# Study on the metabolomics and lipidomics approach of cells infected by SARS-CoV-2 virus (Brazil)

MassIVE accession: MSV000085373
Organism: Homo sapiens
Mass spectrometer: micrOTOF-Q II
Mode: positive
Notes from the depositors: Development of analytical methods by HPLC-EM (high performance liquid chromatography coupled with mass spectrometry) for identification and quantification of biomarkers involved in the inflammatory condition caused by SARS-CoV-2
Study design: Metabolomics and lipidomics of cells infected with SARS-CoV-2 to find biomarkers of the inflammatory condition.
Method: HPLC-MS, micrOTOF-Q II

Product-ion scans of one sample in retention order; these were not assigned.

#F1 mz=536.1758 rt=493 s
94.0635 5
99.0846 28
100.0807 15
106.0611 89
107.0601 4
114.0299 10
115.0734 18
118.0792 5
132.0446 4
143.0797 23
158.0539 5
260.0695 5
292.1263 7
302.0117 8
315.0904 5
320.2407 4
321.1264 6
333.1040 33
334.0902 8
335.8582 6
346.0027 4
350.1170 100
351.1168 14
365.1022 5
367.9891 4
373.1792 6
376.1079 4
377.1336 4
380.0916 5
382.1241 11
387.1860 4
394.1001 23
395.1065 8
401.1070 4
474.1567 5
475.1846 6

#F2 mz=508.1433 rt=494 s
91.0461 17
93.0645 12
99.0942 17
106.0629 100
110.8847 9
114.0079 20
115.0867 15
116.0236 18
119.0600 12
124.9988 13
258.1091 14
260.1086 15
264.0916 14
276.1243 12
280.0064 11
292.0970 26
293.2216 9
305.0933 27
312.2313 13
324.0682 15
324.1729 11
325.1655 11
326.2843 10
333.0896 21
345.1008 11
346.0137 12
350.1225 43
351.1335 10
391.1536 13
402.9814 14
414.9594 12
417.2686 10
420.2004 13
454.2746 25
466.0480 9
488.3283 11

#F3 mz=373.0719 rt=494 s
95.0229 4
103.0377 4
105.0655 3
109.0906 2
114.0529 2
123.0261 22
124.0219 2
127.0980 2
131.0872 2
147.0674 2
157.1424 2
171.0829 2
222.0561 3
255.0329 2
258.2116 2
269.0153 2
270.0552 2
275.0202 2
279.1434 3
279.2666 2
280.1310 2
280.2014 2
297.0533 13
299.0917 2
311.0580 1
312.2947 2
313.0652 2
323.2168 2
334.1614 2
337.2157 2
338.2610 2
343.0711 2
355.1548 2
355.2622 4
358.0017 2
373.0743 100

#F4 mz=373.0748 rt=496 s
102.0036 1
103.0375 4
104.0377 3
105.0872 2
109.0459 3
111.0358 3
123.0281 18
124.0422 4
129.0560 1
147.0603 3
150.1888 2
232.9844 2
254.0106 2
256.0122 6
258.0163 2
262.0766 3
272.0098 2
273.0683 2
277.0839 3
278.0833 2
285.0743 2
296.0445 3
297.0543 7
297.2196 3
298.0517 7
299.0548 3
309.1432 4
311.0752 3
327.0340 1
355.0951 2
355.2584 5
355.3878 2
359.0648 2
360.7318 2
371.2649 3
373.0781 100

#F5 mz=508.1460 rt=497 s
95.0888 21
100.9538 9
103.0407 13
106.0642 100
107.0773 38
109.1173 15
114.0342 36
115.0774 15
248.1405 11
260.1020 15
264.0999 31
274.1474 8
279.0872 9
284.3145 10
289.1784 10
294.1046 8
305.1160 14
310.0036 10
324.1240 8
331.3618 8
333.0836 9
334.0738 20
337.2603 17
344.9308 12
350.1220 75
351.1220 14
352.1058 8
355.2055 11
366.0065 8
390.9622 14
405.9743 11
409.2663 12
412.2733 10
443.1416 11
444.3181 14
492.3730 10

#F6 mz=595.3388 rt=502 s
101.0595 7
107.0763 6
181.1091 5
208.2255 8
264.0654 5
272.1368 9
281.1826 7
284.1680 9
285.1578 31
286.1685 7
296.1859 5
301.9968 8
307.1049 7
318.8827 6
343.1678 15
344.1711 22
345.1772 100
346.1855 28
367.2632 5
385.0325 7
390.0067 7
393.1380 6
409.1954 5
435.1454 6
446.3991 5
462.0729 6
464.2758 11
468.2389 19
469.2487 9
470.2464 17
471.2716 7
471.9200 6
480.0115 5
485.7997 5
549.0298 5
593.3246 41

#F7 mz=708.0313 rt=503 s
98.0580 28
102.0436 13
112.0994 26
113.0970 14
132.0725 15
133.0707 12
142.0715 18
314.9512 13
315.0587 12
356.2804 17
385.2331 14
387.3068 14
390.0068 13
451.9775 19
473.1474 18
473.9983 17
485.9795 13
492.9232 14
593.9964 13
603.0403 32
604.0464 14
604.9570 14
608.9804 15
609.9611 13
645.0365 32
645.9901 19
647.0225 100
648.0416 30
666.1993 15
676.1414 13
689.0226 14
690.4559 14
691.0157 100
692.0161 84
692.2588 14
694.4769 13

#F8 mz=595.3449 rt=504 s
102.0831 2
103.0544 2
269.0542 2
270.1366 4
276.0105 2
285.1613 5
286.1640 3
302.0175 2
322.0273 2
323.9985 2
330.1709 3
344.1930 7
345.1849 22
346.0203 3
346.1836 3
381.9989 2
383.9626 3
385.3479 2
391.8663 2
392.0311 2
402.0416 2
425.2215 2
430.2346 2
440.0005 3
464.2923 2
465.2884 3
469.1241 2
470.2599 5
488.8772 2
516.0433 2
553.9111 2
565.2988 2
582.5482 2
592.3672 2
593.3295 16
595.3463 100

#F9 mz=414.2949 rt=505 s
92.0399 15
98.0391 16
102.8522 12
103.0412 49
112.0669 20
113.0023 17
131.0792 12
135.0493 17
266.2162 16
271.0298 12
273.2237 12
278.0320 11
281.0079 16
292.0912 22
293.1256 16
309.2531 11
309.9933 22
311.0686 9
313.1726 15
321.2470 15
323.2003 21
326.0838 14
333.3127 19
339.2828 12
340.0747 11
340.2515 14
353.1784 14
355.1116 21
355.2372 17
357.2962 25
360.2652 17
397.2849 22
397.4172 26
412.2095 13
412.3285 13
414.2941 100

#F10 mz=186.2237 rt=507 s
86.1086 5
102.9428 10
109.0319 6
127.1029 10
128.0646 5
130.1579 100
131.0716 4
131.1607 20
186.2274 55

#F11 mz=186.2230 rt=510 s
128.1413 14
130.1533 100
186.2202 29

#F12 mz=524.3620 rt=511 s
98.9779 12
104.1032 48
106.0600 64
107.0626 10
109.1022 13
114.0057 19
124.9997 29
127.0273 10
137.0683 11
265.0955 14
268.9370 12
287.2040 10
291.9821 9
292.0948 21
302.0211 10
314.2769 9
316.9918 13
322.1163 13
324.0352 11
334.9334 11
345.9850 19
349.0995 37
350.1175 100
351.1225 21
352.0967 11
389.9727 19
405.9395 10
412.0301 12
444.3132 10
449.9561 13
455.3055 9
463.2148 9
481.9758 10
506.3502 36
509.1351 9
522.5898 14
